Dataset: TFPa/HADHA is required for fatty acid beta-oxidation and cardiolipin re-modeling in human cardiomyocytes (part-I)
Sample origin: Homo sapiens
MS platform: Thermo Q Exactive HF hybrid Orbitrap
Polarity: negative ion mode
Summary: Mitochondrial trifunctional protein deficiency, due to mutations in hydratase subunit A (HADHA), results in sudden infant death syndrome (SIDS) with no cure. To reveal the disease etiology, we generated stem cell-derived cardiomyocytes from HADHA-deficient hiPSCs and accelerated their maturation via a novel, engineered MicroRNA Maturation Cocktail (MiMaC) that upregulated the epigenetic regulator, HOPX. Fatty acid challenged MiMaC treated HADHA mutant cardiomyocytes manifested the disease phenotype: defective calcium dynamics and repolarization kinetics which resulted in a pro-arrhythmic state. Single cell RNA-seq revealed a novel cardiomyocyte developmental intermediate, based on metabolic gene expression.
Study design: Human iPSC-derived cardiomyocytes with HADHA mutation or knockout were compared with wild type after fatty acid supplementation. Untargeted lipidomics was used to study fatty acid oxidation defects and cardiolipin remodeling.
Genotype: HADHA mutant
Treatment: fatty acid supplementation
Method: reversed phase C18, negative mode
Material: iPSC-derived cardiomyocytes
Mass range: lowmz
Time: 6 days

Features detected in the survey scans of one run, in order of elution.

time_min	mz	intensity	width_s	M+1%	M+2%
10.82	212.0556	2.6e5	25	-	-
10.82	151.0390	2.0e5	22	-	-
10.82	122.0347	1.8e5	4	-	-
10.83	101.9325	7.3e5	10	-	-
10.83	243.9530	5.0e5	18	-	-
10.83	239.0594	3.4e5	4	-	-
10.83	165.0401	2.1e5	3	-	-
10.83	313.0785	2.1e5	3	-	-
10.83	143.0200	2.0e5	6	-	-
10.83	114.9350	1.8e5	3	-	-
10.83	223.0276	1.4e5	4	-	-
10.83	331.2675	5.1e5	133	-	-
10.83	891.6800	3.4e5	7	-	-
10.83	820.6431	2.2e5	9	-	-
10.83	777.5934	1.6e5	8	-	-
10.83	140.9859	1.2e5	4	-	-
10.83	366.9933	1.2e5	4	-	-
10.84	619.4621	3.0e5	51	58	-
10.84	577.4149	2.9e5	23	-	-
10.84	279.2329	2.2e5	16	-	-
10.84	365.2673	1.9e5	2	-	-
10.84	178.0614	1.3e5	3	-	-
10.85	141.0521	4.3e5	6	-	-
10.85	933.7274	2.9e5	30	70	56
10.85	945.7688	1.4e5	3	-	-
10.85	197.0478	1.3e5	3	-	-
10.85	223.9845	1.2e5	4	-	-
10.86	135.0348	1.9e5	62	-	-
10.86	146.0236	1.3e5	7	-	-
10.86	212.1286	7.2e5	3	-	-
10.86	212.9271	1.8e5	11	-	-
10.86	211.2283	1.8e5	6	-	-
10.88	116.0242	1.8e5	15	-	-
10.88	258.0801	1.2e5	7	-	-
10.88	141.0001	5.6e5	19	-	-
10.88	114.9350	1.8e5	4	-	-
10.88	403.3071	1.8e5	3	-	-
10.88	971.7856	1.6e5	5	-	-
10.89	339.2329	2.3e5	16	-	-
10.89	118.9683	1.6e5	10	-	-
10.89	391.4333	1.2e5	7	-	-
10.90	141.0522	4.0e5	11	-	-
10.90	379.2796	3.3e5	77	-	-
10.90	352.9780	1.7e5	14	-	-
10.90	345.1371	1.5e5	2	-	-
10.90	373.3144	1.3e5	3	-	-
10.91	269.2124	1.6e5	15	-	-
10.91	831.6593	1.5e5	6	-	-
10.91	141.0223	1.3e5	20	-	-
10.92	212.0558	1.9e5	4	-	-
10.93	469.2657	1.4e5	3	-	-
10.93	605.4470	1.4e5	15	-	-
10.93	157.0860	1.2e5	3	-	-
10.93	192.9579	1.6e5	7	-	-
10.94	212.1324	8.0e5	7	-	-
10.94	114.9350	1.9e5	4	-	-
10.94	208.3531	1.5e5	7	-	-
10.96	102.9307	2.1e5	11	-	-
10.97	493.3600	1.8e5	9	-	-
10.97	122.0348	1.7e5	26	-	-
10.97	159.9780	2.6e5	18	-	-
10.97	239.0594	1.6e5	4	-	-
10.98	218.0061	2.4e5	184	-	-
10.99	142.0400	1.5e5	3	-	-
11.00	370.2442	1.6e5	5	-	-
11.01	101.9325	7.6e5	18	-	-
11.01	132.0192	3.9e5	93	-	-
11.01	212.1348	3.8e5	4	-	-
11.01	158.9380	1.6e5	4	-	-
11.02	220.0197	1.6e5	16	-	-
11.02	178.9421	1.4e5	8	-	-
11.03	212.0155	6.8e5	11	8	-
11.04	114.9351	2.3e5	6	-	-
11.04	212.9264	1.9e5	5	-	-
11.04	211.2280	1.8e5	5	-	-
11.05	212.1299	8.4e5	10	-	-
11.05	214.0798	6.2e5	53	8	-
11.05	215.8994	1.6e5	10	-	-
11.05	125.0420	1.3e5	5	-	-
11.05	212.0861	9.9e5	157	-	-
11.05	199.1699	1.8e5	9	-	-
11.05	391.1977	1.7e5	4	-	-
11.05	285.2708	1.2e5	7	-	-
11.06	212.0555	2.4e5	6	-	-
11.06	256.9592	1.9e5	7	-	-
11.06	256.0829	1.8e5	2	-	-
11.06	508.3766	1.6e5	6	-	-
11.06	143.0702	1.5e5	4	-	-
11.06	259.1187	1.5e5	15	-	-
11.06	241.1079	1.4e5	6	-	-
11.06	128.0342	1.3e5	5	-	-
11.07	116.9333	1.4e5	2	-	-
11.08	141.0521	5.3e5	2	-	-
11.08	578.4178	1.3e5	4	-	-
11.08	922.7728	1.3e5	5	-	-
11.08	129.9746	3.3e5	24	-	-
11.08	157.9697	2.1e5	10	-	-
11.08	329.1912	1.5e5	8	-	-
11.08	407.2833	1.3e5	3	-	-
11.08	215.0918	1.3e5	3	-	-
11.08	379.1976	1.3e5	4	-	-
11.09	109.0395	3.3e5	28	-	-
11.09	121.0395	2.0e5	13	-	-
11.09	351.2519	1.4e5	5	-	-
11.10	141.0521	5.1e5	6	-	-
11.10	619.4620	2.9e5	17	-	-
11.10	465.3251	2.7e5	6	-	-
11.10	239.0954	2.2e5	6	-	-
11.10	921.7704	2.1e5	3	-	-
11.10	330.9637	1.7e5	10	-	-
11.10	326.1875	1.3e5	6	-	-
11.10	453.2344	1.2e5	3	-	-
11.10	403.1975	1.2e5	4	-	-
11.10	138.0185	1.2e5	5	-	-
11.11	119.9458	7.8e5	29	-	-
11.11	121.9429	2.7e5	18	-	-
11.11	144.0267	2.6e5	6	-	-
11.11	394.2884	2.4e5	21	-	-
11.11	208.3506	1.8e5	3	-	-
11.11	117.0077	1.8e5	3	-	-
11.11	166.9928	1.7e5	3	-	-
11.11	248.9604	1.5e5	2	-	-
11.11	159.9853	1.5e5	4	-	-
11.11	240.1057	1.3e5	5	-	-
11.11	111.0188	1.3e5	6	-	-
11.11	294.1795	2.1e5	9	-	-
11.11	337.2362	1.9e5	6	-	-
11.11	141.0222	1.2e5	18	-	-
11.13	114.9350	2.0e5	4	-	-
11.13	389.2913	1.7e5	9	-	-
11.13	352.2129	1.5e5	3	-	-
11.13	391.4322	1.4e5	8	-	-
11.13	313.0786	1.3e5	4	-	-
11.14	212.1339	6.4e5	6	-	-
11.14	134.0460	2.2e5	15	-	-
11.14	473.2824	1.5e5	11	-	-
11.15	192.9579	1.5e5	4	-	-
11.15	297.2799	1.3e5	5	-	-
11.16	239.0594	1.8e5	4	-	-
11.18	305.1607	1.2e5	3	-	-
11.19	197.0480	1.7e5	3	-	-
11.19	391.2589	1.6e5	3	-	-
11.19	134.0712	1.5e5	3	-	-
11.22	212.1344	4.8e5	6	-	-
11.22	114.9350	1.9e5	11	-	-
11.22	620.4647	1.3e5	5	-	-
11.22	117.0446	1.2e5	3	-	-
11.22	934.7299	2.2e5	6	-	-
11.22	820.6436	2.0e5	3	-	-
11.22	203.0229	1.7e5	3	-	-
11.22	777.5935	1.5e5	3	-	-
11.22	1002.8116	1.3e5	2	-	-
11.22	672.4161	1.3e5	3	-	-
11.24	215.8965	1.5e5	13	-	-
11.25	141.0522	3.8e5	5	-	-
11.25	311.2957	1.7e5	5	-	-
11.25	373.0105	1.5e5	8	-	-
11.26	212.9277	1.7e5	4	-	-
11.26	212.1284	7.4e5	7	-	-
11.27	493.3597	2.0e5	15	-	-
11.28	130.0399	2.8e5	39	-	-
11.28	297.2435	2.2e5	17	-	-
11.28	212.0518	1.5e5	8	-	-
11.30	212.0150	6.4e5	2	-	-
11.32	156.9800	4.8e5	28	-	-
11.33	212.0200	7.4e5	4	-	-
11.33	469.2658	1.4e5	8	-	-
11.33	368.2473	5.1e5	25	-	-
11.33	220.0197	2.3e5	14	-	-
11.33	370.2441	2.2e5	11	-	-
11.33	920.7150	1.7e5	2	-	-
11.33	919.7116	1.2e5	2	-	-
11.34	116.9273	6.8e5	40	-	-
11.34	394.2632	5.0e5	28	29	-
11.34	116.9197	2.3e5	18	-	-
11.34	481.3310	1.8e5	10	-	-
11.34	777.5938	1.3e5	2	-	-
11.35	118.9683	2.0e5	11	-	-
11.35	212.9273	1.7e5	5	-	-
11.35	178.9421	1.6e5	5	-	-
11.36	101.9325	9.2e5	10	-	-
11.36	305.0230	1.7e5	7	-	-
11.36	508.3502	1.3e5	3	-	-
11.36	439.2840	1.3e5	3	-	-
11.37	212.0157	7.2e5	2	-	-
11.37	211.2260	1.3e5	5	-	-
11.38	212.1311	8.8e5	19	-	-
11.38	141.0223	1.3e5	19	-	-
11.39	212.0590	4.5e5	86	-	-
11.40	101.9325	6.9e5	5	-	-
11.41	114.9350	2.3e5	5	-	-
11.42	208.3507	1.5e5	14	-	-
11.43	208.3537	1.4e5	5	-	-
11.43	266.9630	1.3e5	5	-	-
11.44	211.2291	1.5e5	6	-	-
11.45	212.9251	1.5e5	4	-	-
11.45	105.0446	1.3e5	7	-	-
11.45	157.0860	1.3e5	3	-	-
11.46	141.0521	4.2e5	18	-	-
11.46	619.4622	2.7e5	10	-	-
11.46	157.9697	1.5e5	6	-	-
11.46	159.9853	1.4e5	4	-	-
11.47	212.1339	5.5e5	4	-	-
11.48	140.9850	1.8e5	8	-	-
11.49	777.5938	2.0e5	4	41	-
11.49	158.9382	1.8e5	5	-	-
11.49	311.2956	1.3e5	6	-	-
11.50	705.5539	1.7e5	4	32	-
11.50	891.6802	1.4e5	5	-	-
11.51	101.9325	8.0e5	5	6	-
11.51	243.9530	5.8e5	8	-	-
11.51	102.9307	3.0e5	23	-	-
11.51	212.0967	2.2e5	14	-	-
11.51	1001.8083	1.5e5	2	-	-
11.51	157.0508	1.4e5	9	-	-
11.53	102.9556	2.9e5	34	-	-
11.53	819.6408	2.5e5	9	78	24
11.53	144.0267	2.0e5	2	-	-
11.54	285.2708	1.4e5	4	-	-
11.54	212.1313	8.4e5	29	-	-
11.54	248.9605	1.4e5	6	-	-
11.56	209.0667	1.7e5	4	-	-
11.56	263.0127	1.5e5	5	-	-
11.57	316.1041	6.1e5	10	10	-
11.57	330.9638	2.5e5	8	-	-
11.57	291.0439	2.2e5	10	-	-
11.57	239.0594	2.1e5	5	-	-
11.57	129.0546	1.9e5	4	-	-
11.57	426.9824	1.9e5	3	-	-
11.57	294.1795	1.8e5	4	-	-
11.57	140.9858	1.8e5	6	-	-
11.57	185.0813	1.6e5	13	-	-
11.57	258.0800	1.5e5	4	-	-
11.57	172.9572	1.3e5	5	-	-
11.57	359.0312	1.3e5	3	-	-
11.57	173.0815	1.3e5	7	-	-
11.57	199.0972	1.3e5	3	-	-
11.57	345.1558	1.3e5	5	-	-
11.57	226.0540	1.2e5	4	-	-
11.57	212.1287	7.1e5	3	-	-
11.57	255.0727	3.6e5	7	-	-
11.57	383.1748	2.9e5	9	-	-
11.57	256.0830	2.0e5	8	-	-
11.57	198.0588	2.0e5	9	-	-
11.57	199.1699	1.9e5	9	-	-
11.57	197.0480	1.7e5	4	-	-
11.57	334.9506	1.6e5	6	-	-
11.57	141.0222	1.6e5	13	-	-
11.57	417.2129	1.4e5	4	-	-
11.57	143.1067	1.3e5	2	-	-
11.58	269.0884	9.1e5	6	7	-
11.58	234.9755	8.2e5	241	-	-
11.58	344.9791	4.9e5	8	-	-
11.58	223.0198	4.5e5	87	-	-
11.58	209.0040	4.4e5	71	-	-
11.58	358.9949	4.1e5	8	-	-
11.58	270.9750	3.8e5	137	-	-
11.58	155.0007	3.2e5	36	-	-
11.58	379.1977	2.9e5	6	-	-
11.58	317.1607	2.8e5	8	-	-
11.58	363.2574	2.7e5	10	-	-
11.58	394.2880	2.7e5	7	-	-
11.58	412.9668	2.5e5	4	-	-
11.58	337.2363	2.4e5	6	-	-
11.58	114.9350	2.2e5	5	-	-
11.58	352.2131	2.0e5	7	-	-
11.58	373.0108	2.0e5	3	-	-
11.58	143.0702	1.9e5	2	-	-
11.58	156.9899	1.9e5	16	-	-
11.58	316.9844	1.8e5	7	-	-
11.58	351.2520	1.8e5	6	-	-
11.58	323.2206	1.7e5	6	-	-
11.58	437.2396	1.7e5	2	-	-
11.58	141.0459	1.6e5	13	-	-
11.58	243.1237	1.5e5	3	-	-
11.58	453.2344	1.5e5	8	-	-
11.58	329.1605	1.4e5	5	-	-
11.58	148.0506	1.3e5	16	-	-
11.58	363.1663	1.3e5	2	-	-
11.58	145.0502	1.3e5	3	-	-
11.58	172.9934	1.3e5	4	-	-
11.58	331.1764	1.2e5	3	-	-
11.59	166.0321	7.2e5	6	-	-
11.59	141.0522	6.8e5	6	-	-
11.59	291.0075	4.1e5	46	-	-
11.59	194.9880	3.6e5	45	-	-
11.59	298.1300	3.5e5	25	-	-
11.59	333.1556	3.4e5	6	-	-
11.59	241.1078	3.0e5	6	-	-
11.59	113.0596	2.8e5	9	-	-
11.59	337.3115	2.3e5	6	-	-
11.59	305.1607	2.3e5	5	-	-
11.59	256.9593	2.0e5	7	-	-
11.59	341.1278	2.0e5	6	-	-
11.59	321.1555	1.7e5	6	-	-
11.59	347.1712	1.6e5	3	-	-
11.59	299.1502	1.3e5	5	-	-
11.59	373.1867	1.3e5	4	-	-
11.59	125.0420	1.3e5	9	-	-
11.59	331.0001	1.2e5	5	-	-
11.59	338.9622	1.2e5	6	-	-
11.59	395.1920	1.2e5	5	-	-
11.59	345.0155	1.2e5	3	-	-
11.60	143.0201	2.1e5	16	-	-
11.60	274.1814	1.8e5	4	-	-
11.60	419.2290	1.4e5	5	-	-
11.60	208.3537	1.4e5	10	-	-
11.60	227.0925	1.3e5	4	-	-
11.60	349.2416	1.3e5	3	-	-
11.60	375.2029	1.8e5	7	-	-
11.60	407.1918	1.7e5	6	-	-
11.60	215.8960	1.5e5	10	-	-
11.60	232.0450	1.4e5	4	-	-
11.60	141.0478	1.2e5	4	-	-
11.61	236.9712	3.3e5	186	-	-
11.61	363.2025	1.7e5	5	-	-
11.61	352.9780	1.6e5	6	-	-
11.61	180.9723	1.4e5	8	-	-
11.61	302.9690	1.4e5	7	-	-
11.62	262.9763	6.1e5	9	-	-
11.62	277.0281	2.6e5	11	-	-
11.62	252.9473	1.4e5	11	-	-
11.62	178.0615	1.4e5	3	-	-
11.62	137.0345	1.2e5	4	-	-
11.62	154.9952	1.2e5	3	-	-
11.63	300.1269	1.2e5	7	-	-
11.64	139.0059	7.5e5	60	-	-
11.64	507.3751	4.9e5	26	-	-
11.64	465.3261	2.5e5	11	-	-
11.64	294.1796	1.8e5	7	-	-
11.64	933.7280	1.5e5	12	-	-
11.64	615.5400	1.3e5	5	-	-
11.64	407.2834	1.3e5	4	-	-
11.65	129.9746	3.5e5	42	-	-
11.65	114.9350	1.8e5	2	-	-
11.65	144.0267	1.5e5	5	-	-
11.65	104.9526	1.4e5	2	-	-
11.66	212.0557	2.2e5	15	-	-
11.66	212.9267	1.9e5	2	-	-
11.67	777.5939	1.4e5	5	-	-
11.67	211.2270	1.7e5	3	-	-
11.68	508.3756	1.4e5	5	-	-
11.69	493.3603	1.8e5	10	-	-
11.69	348.9664	1.3e5	3	-	-
11.70	212.0210	6.9e5	7	-	-
11.70	558.3297	1.3e5	6	-	-
11.72	305.0228	1.9e5	3	-	-
11.72	253.2172	1.3e5	4	-	-
11.73	473.2821	1.7e5	4	-	-
11.73	332.2707	1.5e5	5	-	-
11.73	469.2659	1.3e5	6	-	-
11.74	141.0522	3.4e5	12	-	-
11.75	141.0003	5.8e5	115	-	-
11.75	198.0588	1.7e5	4	-	-
11.75	256.0830	1.6e5	5	-	-
11.75	208.3537	1.5e5	4	-	-
11.76	212.0183	8.5e5	5	-	-
11.76	212.1340	5.7e5	6	-	-
11.76	212.9266	2.1e5	4	-	-
11.76	211.2276	2.0e5	5	-	-
11.76	329.1913	1.7e5	2	-	-
11.76	215.8965	1.5e5	4	-	-
11.76	366.9932	1.3e5	4	-	-
11.77	192.9578	1.7e5	4	-	-
11.77	178.9421	1.5e5	6	-	-
11.77	351.2518	1.3e5	4	-	-
11.78	157.0508	1.3e5	4	-	-
11.79	128.0342	1.4e5	3	-	-
11.82	208.3509	1.6e5	12	-	-
11.82	215.8975	1.6e5	11	-	-
11.84	114.9351	1.5e5	2	-	-
11.85	220.0197	2.7e5	21	-	-
11.85	118.9683	1.8e5	32	-	-
11.86	481.3309	2.5e5	9	-	-
11.86	705.5536	2.4e5	16	-	-
11.86	403.3066	2.0e5	7	-	-
11.86	212.9263	2.0e5	5	-	-
11.86	211.2277	1.9e5	5	-	-
11.87	212.1344	4.6e5	2	-	-
11.87	379.2691	4.6e5	36	-	-
11.87	493.3600	1.8e5	5	-	-
11.88	394.2631	7.3e5	17	20	-
11.88	143.9903	4.2e5	85	-	-
11.88	363.2576	2.4e5	16	-	-
11.88	102.9556	2.4e5	22	-	-
11.88	157.9697	1.4e5	2	-	-
11.88	405.3041	3.2e5	33	15	-
11.88	370.2440	2.9e5	34	-	-
11.88	365.2674	2.6e5	49	-	-
11.88	777.5934	1.7e5	19	-	-
11.88	805.6249	1.5e5	6	-	-
11.89	118.0399	2.6e5	14	-	-
11.89	892.6829	1.4e5	4	-	-
11.89	563.3990	1.3e5	5	-	-
11.90	214.0798	5.9e5	40	-	-
11.91	212.0557	2.4e5	14	-	-
11.91	391.1446	1.2e5	9	-	-
11.93	212.0180	8.2e5	25	-	-
11.94	212.0209	6.1e5	8	-	-
11.94	208.3536	1.4e5	5	-	-
